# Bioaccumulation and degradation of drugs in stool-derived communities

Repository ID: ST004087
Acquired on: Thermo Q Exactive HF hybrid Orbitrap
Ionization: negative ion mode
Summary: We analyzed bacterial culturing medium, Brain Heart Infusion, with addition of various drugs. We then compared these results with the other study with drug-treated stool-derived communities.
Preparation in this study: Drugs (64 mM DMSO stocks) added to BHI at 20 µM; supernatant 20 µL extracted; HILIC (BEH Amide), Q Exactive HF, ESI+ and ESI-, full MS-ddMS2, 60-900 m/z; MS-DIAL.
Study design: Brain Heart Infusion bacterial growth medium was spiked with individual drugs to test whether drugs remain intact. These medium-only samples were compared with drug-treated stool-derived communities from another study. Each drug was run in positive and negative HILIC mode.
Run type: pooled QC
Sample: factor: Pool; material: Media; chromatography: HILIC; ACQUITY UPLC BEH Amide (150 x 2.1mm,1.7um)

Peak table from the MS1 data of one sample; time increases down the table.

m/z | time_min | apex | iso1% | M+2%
188.056 | 2.41 | 7.3e5 | 8 | -
226.131 | 2.41 | 5.8e5 | - | -
146.938 | 2.41 | 5.2e5 | - | -
119.059 | 2.41 | 4.2e5 | - | -
119.011 | 2.41 | 4.1e5 | - | -
534.297 | 2.41 | 3.1e5 | - | -
514.325 | 2.41 | 1.2e5 | - | -
272.137 | 2.41 | 1.2e5 | - | -
574.336 | 2.41 | 1.4e6 | 33 | 6
406.220 | 2.41 | 1.3e6 | 15 | -
573.362 | 2.41 | 1.0e6 | 27 | -
310.078 | 2.41 | 8.4e5 | 14 | -
502.325 | 2.41 | 6.7e5 | 29 | -
633.326 | 2.41 | 3.6e5 | 42 | -
157.061 | 2.41 | 3.0e5 | - | -
417.199 | 2.41 | 2.5e5 | - | -
335.183 | 2.41 | 2.4e5 | - | -
298.177 | 2.41 | 2.0e5 | - | -
100.003 | 2.41 | 1.5e5 | - | -
728.346 | 2.42 | 6.7e5 | 39 | 12
368.120 | 2.42 | 2.1e5 | - | -
447.246 | 2.42 | 2.0e5 | - | -
113.007 | 2.42 | 1.9e5 | - | -
337.126 | 2.42 | 1.7e5 | - | -
329.133 | 2.42 | 1.7e5 | - | -
374.087 | 2.42 | 1.5e5 | - | -
803.379 | 2.42 | 1.2e5 | - | -
219.044 | 2.43 | 7.6e5 | - | -
241.083 | 2.43 | 3.6e5 | - | -
349.173 | 2.43 | 3.3e5 | - | -
370.136 | 2.43 | 2.8e5 | - | -
232.083 | 2.43 | 2.3e5 | - | -
399.108 | 2.43 | 2.2e5 | - | -
301.103 | 2.43 | 1.9e5 | - | -
251.117 | 2.43 | 1.8e5 | - | -
126.055 | 2.43 | 1.6e5 | - | -
159.029 | 2.43 | 1.4e5 | - | -
179.060 | 2.43 | 1.3e5 | - | -
328.107 | 2.43 | 1.4e6 | 14 | -
293.974 | 2.43 | 1.2e6 | - | -
